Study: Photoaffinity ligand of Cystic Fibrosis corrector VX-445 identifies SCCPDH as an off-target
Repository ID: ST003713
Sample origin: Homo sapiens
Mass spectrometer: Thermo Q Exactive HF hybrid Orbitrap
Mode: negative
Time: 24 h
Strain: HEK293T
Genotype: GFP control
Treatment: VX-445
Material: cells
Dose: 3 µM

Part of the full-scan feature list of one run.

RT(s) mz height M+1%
256 104.025 2.2e4 -
257 386.979 2.9e4 -
257 637.067 2.1e4 -
257 164.838 1.2e5 -
257 364.997 3.2e4 -
258 195.814 1.2e5 -
258 197.812 7.0e4 -
258 199.810 2.7e4 -
258 181.837 1.5e5 -
258 200.805 1.0e5 -
258 149.045 2.6e4 -
258 123.877 2.2e4 -
258 179.840 1.7e5 -
258 197.802 7.7e4 -
258 213.889 6.8e4 -
258 195.805 6.1e4 -
258 163.846 4.9e4 -
258 183.834 4.7e4 -
258 215.886 4.6e4 -
258 273.066 4.1e4 -
258 197.800 3.1e4 -
258 217.865 2.8e4 -
258 127.869 2.1e5 -
258 209.833 1.5e5 -
258 129.867 3.8e4 -
258 203.844 2.6e4 -
258 366.994 2.3e4 -
259 161.849 5.5e4 -
259 199.799 3.2e4 -
259 256.994 2.4e4 -
259 459.011 2.2e4 -
259 215.868 5.7e4 -
259 116.003 1.4e5 -
259 118.000 8.1e4 -
259 168.077 5.9e4 -
259 197.038 5.5e4 -
259 199.035 4.6e4 -
259 152.883 3.2e4 -
259 297.065 2.8e4 -
259 278.073 2.8e4 -
259 280.070 2.3e4 -
259 139.019 1.3e5 -
259 267.074 9.1e4 -
259 306.041 6.4e4 -
259 195.806 5.8e4 -
259 303.050 3.5e4 -
260 270.065 1.7e5 24
260 197.802 8.1e4 -
260 203.798 8.6e4 -
260 102.019 2.7e4 -
260 195.804 2.5e4 -
260 384.994 2.4e4 -
260 195.816 5.6e4 -
260 150.886 3.7e4 -
260 352.105 2.5e4 -
260 469.013 2.3e4 -
260 135.006 2.2e4 -
261 334.997 3.4e4 -
261 123.901 3.0e4 -
261 443.016 2.6e4 -
261 153.000 2.3e4 -
261 84.009 2.1e4 -
261 249.019 3.7e4 -
261 309.108 3.4e4 -
261 223.839 2.7e4 -
261 136.862 9.2e4 -
261 220.987 5.0e4 -
261 162.834 4.0e4 -
261 201.040 3.1e4 -
261 431.016 2.7e4 -
261 513.019 2.4e4 -
261 167.836 2.4e4 -
262 134.865 1.5e5 -
262 411.010 2.2e4 -
262 229.134 6.1e4 -
262 317.007 6.0e4 -
262 387.079 4.4e4 -
262 445.032 2.7e4 -
262 471.009 2.4e4 -
262 363.029 2.3e4 -
262 351.102 1.2e5 -
262 172.830 4.4e4 -
262 477.018 2.4e4 -
262 257.005 2.4e4 -
262 254.990 2.6e4 -
262 297.823 2.6e4 -
262 283.817 2.5e4 -
262 300.991 2.3e4 -
262 110.024 2.3e4 -
262 483.008 2.3e4 -
263 102.056 6.8e4 -
263 285.000 5.5e4 -
263 228.046 2.2e4 -
263 226.048 5.3e4 -
263 399.009 3.9e4 -
263 128.034 2.9e4 -
263 169.833 2.7e4 -
263 298.996 2.3e4 -
263 134.864 2.0e5 -
263 136.862 8.1e4 -
263 333.800 4.3e4 -
263 211.874 3.3e4 -
263 213.879 2.7e4 -
263 154.947 2.7e4 -
263 445.012 2.6e4 -
263 156.865 2.3e4 -
263 182.987 2.3e4 -
263 196.811 1.7e5 -
263 256.822 1.7e5 -
263 258.819 1.7e5 16
263 253.827 1.7e5 -
263 155.865 1.6e5 -
263 261.813 1.3e5 -
263 340.683 1.2e5 -
263 342.680 1.1e5 -
263 136.891 1.0e5 -
263 172.842 9.1e4 -
263 203.799 9.0e4 -
263 338.686 5.2e4 -
263 306.704 3.8e4 -
263 263.889 2.8e4 -
263 387.026 2.6e4 -
263 220.845 2.3e4 -
263 203.844 2.2e4 -
263 331.002 2.1e4 -
264 304.707 4.0e4 -
264 302.710 3.8e4 -
264 191.069 2.7e4 -
264 221.842 1.6e5 -
264 208.934 1.5e5 -
264 174.839 8.1e4 -
264 157.862 3.9e4 -
264 177.844 3.4e4 -
264 220.853 3.2e4 -
264 172.831 2.1e4 -
264 154.868 4.2e4 -
264 174.946 5.5e4 -
264 186.998 2.9e4 -
264 167.883 2.6e4 -
264 236.999 2.6e4 -
264 838.007 2.3e4 -
264 523.023 2.3e4 -
265 524.300 8.7e4 28
265 210.930 5.0e4 -
265 135.894 3.8e4 -
265 87.973 2.4e4 -
265 210.931 5.4e4 -
265 268.901 2.9e4 -
265 137.873 3.8e4 -
265 217.083 2.8e4 -
265 413.025 2.8e4 -
265 447.010 2.1e4 -
265 286.912 4.7e4 -
265 172.957 4.2e4 -
265 173.842 2.7e4 -
266 163.839 2.0e5 -
266 315.833 7.3e4 -
266 187.072 6.5e4 -
266 267.010 5.9e4 -
266 344.677 4.4e4 -
266 185.006 3.0e4 -
266 265.851 2.2e4 -
266 217.013 2.2e4 -
266 252.994 4.5e4 -
266 174.827 3.0e4 -
266 236.929 2.9e4 -
266 335.797 3.6e4 -
266 142.972 2.5e4 -
266 217.850 2.3e4 -
266 266.990 2.2e4 -
266 174.860 2.2e4 -
267 162.834 4.6e4 -
267 180.859 2.4e4 -
267 235.003 4.9e4 -
267 188.981 2.7e4 -
267 285.814 2.5e4 -
267 100.933 6.4e4 -
267 191.816 5.5e4 -
267 349.013 4.6e4 -
267 194.905 2.5e4 -
267 515.015 2.4e4 -
267 166.017 1.2e5 -
267 197.802 5.0e4 -
267 288.908 3.4e4 -
267 209.934 3.2e4 -
267 139.870 2.6e4 -
267 140.975 2.1e4 -
267 222.903 2.1e4 -
268 174.953 3.2e4 -
268 333.018 2.8e4 -
268 197.811 9.9e4 -
268 299.016 4.6e4 -
268 160.847 2.5e4 -
268 168.836 4.6e4 -
268 281.025 2.2e4 -
268 118.899 2.2e4 -
268 145.013 2.1e4 -
268 160.837 4.4e4 -
268 202.997 3.9e4 -
268 307.002 2.9e4 -
269 170.833 9.3e4 -
269 317.830 6.0e4 -
269 381.019 3.4e4 -
269 331.022 3.3e4 -
269 167.836 3.0e4 -
269 132.990 2.3e4 -
269 232.932 2.2e4 -
269 367.003 3.5e4 -
269 337.029 2.6e4 -
269 171.845 2.2e4 -
269 279.010 2.1e4 -
269 136.861 2.8e4 -
269 202.802 3.2e4 -
269 199.810 3.2e4 -
269 505.011 2.3e4 -
270 78.959 1.2e5 -
270 297.869 3.6e4 -
270 463.022 3.2e4 -
270 179.909 2.9e4 -
270 168.831 1.8e5 -
270 132.945 1.2e5 -
270 260.816 6.3e4 -
270 134.943 5.4e4 -
270 223.900 4.6e4 -
270 346.056 3.1e4 -
270 117.018 2.5e4 -
270 176.836 2.3e4 -
270 159.844 2.3e5 -
270 221.903 1.4e5 -
270 197.802 6.8e4 -
270 177.912 4.0e4 -
270 299.866 3.8e4 -
270 199.799 2.8e4 -
270 119.907 2.7e4 -
270 261.892 3.5e4 -
270 257.826 3.5e4 -
270 196.028 2.7e4 -
271 170.829 4.1e4 -
271 465.199 3.7e4 -
271 302.991 3.0e4 -
271 130.888 2.3e4 -
271 151.980 2.3e4 -
271 146.866 2.3e4 -
271 198.808 2.1e5 -
271 72.943 8.5e4 -
271 119.997 2.6e4 -
271 144.869 2.2e4 -
271 116.003 1.8e5 -
271 118.000 1.2e5 -
271 70.946 9.6e4 -
271 199.035 5.5e4 -
271 215.868 5.0e4 -
271 278.073 2.7e4 -
271 496.268 2.2e4 -
271 268.985 2.2e4 -
271 154.880 2.1e4 -
272 96.922 7.1e4 -
272 152.883 5.2e4 -
272 280.070 3.9e4 -
272 217.865 3.0e4 -
272 254.997 3.0e4 -
272 153.977 2.4e4 -
272 201.032 2.3e4 -
272 127.869 1.9e5 -
272 179.840 1.6e5 -
272 197.038 6.8e4 -
272 183.834 5.5e4 -
272 150.886 5.4e4 -
272 161.849 4.9e4 -
272 213.889 4.7e4 -
272 163.846 4.4e4 -
272 154.928 3.4e4 -
272 203.844 2.8e4 -
272 128.891 2.5e4 -
272 485.024 2.1e4 -
272 181.837 1.4e5 -
272 106.040 6.8e4 -
272 195.816 6.6e4 -
272 256.994 3.3e4 -
272 129.866 3.3e4 -
273 198.808 2.3e5 15
273 195.815 9.5e4 -
273 197.813 7.1e4 -
273 195.817 5.8e4 -
273 282.067 2.2e4 -
273 197.813 6.9e4 -
273 215.886 3.0e4 -
273 197.815 2.4e4 -
273 197.802 6.0e4 -
273 195.806 4.2e4 -
273 597.306 2.8e4 -
273 439.684 3.7e4 -
273 443.678 2.4e4 -
273 469.712 2.3e4 -
274 441.681 4.3e4 -
274 119.946 3.3e4 -
275 268.801 2.5e4 -
275 317.830 5.0e4 -
276 315.833 5.7e4 -
276 146.923 2.3e4 -
277 188.056 2.2e5 -
277 158.846 1.0e5 -
277 146.982 2.4e4 -
277 189.858 4.9e4 -
277 102.957 3.8e4 -
277 141.867 2.5e4 -
277 187.861 7.1e4 -
277 190.928 5.5e4 -
278 126.880 2.8e4 -
278 146.938 3.6e4 -
278 170.833 3.7e4 -
278 124.991 2.1e4 -
279 152.002 5.6e4 -
279 157.011 2.2e4 -
279 278.026 3.8e4 -
280 136.862 6.8e4 -
280 246.015 3.1e4 -
280 267.997 3.1e4 -
280 256.044 3.0e4 -
280 421.084 2.2e4 -
281 399.102 2.2e4 -
281 128.035 1.1e5 5
281 210.038 6.2e4 -
281 287.982 2.3e4 -
281 144.066 5.6e4 -
282 115.003 1.3e5 -
282 599.321 1.3e5 -
282 182.990 2.5e4 -
283 170.045 3.3e4 -
283 600.325 3.6e4 28
285 188.998 2.9e4 -
286 271.062 1.4e5 -
286 264.060 5.2e4 -
286 597.306 4.1e4 34
286 146.965 3.7e4 -
286 342.076 3.0e4 -
287 391.001 2.9e4 -
287 401.005 2.9e4 -
288 170.987 4.9e4 -
288 323.013 4.5e4 -
288 432.173 3.9e4 27
288 393.035 3.8e4 -
288 503.180 2.2e4 -
288 274.089 1.7e5 15
288 209.004 3.9e4 -
288 142.050 2.8e4 -
288 435.192 9.5e4 31
288 291.007 6.0e4 -
288 305.023 3.1e4 -
288 465.018 2.9e4 -
288 410.192 2.5e4 -
288 172.117 2.3e4 -
288 116.050 6.9e4 -
288 271.070 3.7e4 -
288 451.002 2.7e4 -
288 358.995 2.7e4 -
288 159.007 2.2e4 -
289 94.995 5.0e4 -
289 463.023 2.7e4 -
289 616.327 2.5e4 -
289 413.210 6.1e4 25
289 317.007 4.3e4 -
289 299.016 3.6e4 -
289 405.017 3.4e4 -
289 334.998 3.3e4 -
289 381.020 2.9e4 -
289 276.991 2.8e4 -
289 154.992 2.8e4 -
289 487.020 2.6e4 -
289 217.013 2.6e4 -
289 205.095 2.2e4 -
289 92.996 1.2e5 -
289 373.010 4.6e4 -
289 130.992 4.6e4 -
289 308.998 3.9e4 -
289 204.086 3.4e4 -
289 144.102 3.0e4 -
289 331.023 2.6e4 -
289 247.000 2.5e4 -
289 505.011 2.2e4 -
289 207.104 1.7e5 5
289 146.045 1.3e5 -
289 241.010 4.7e4 -
289 289.012 2.2e4 -
290 267.010 5.0e4 -
290 226.995 4.1e4 -
290 202.997 3.6e4 -
290 189.033 2.5e4 -
290 187.941 8.8e4 -
290 181.991 4.6e4 -
290 117.019 3.1e4 -
290 437.023 3.0e4 -
290 128.996 3.0e4 -
290 186.998 2.8e4 -
290 353.004 2.7e4 -
290 419.032 2.4e4 -
290 360.059 2.1e4 -
290 561.037 2.1e4 -
290 129.019 7.0e4 -
290 477.205 3.3e4 -
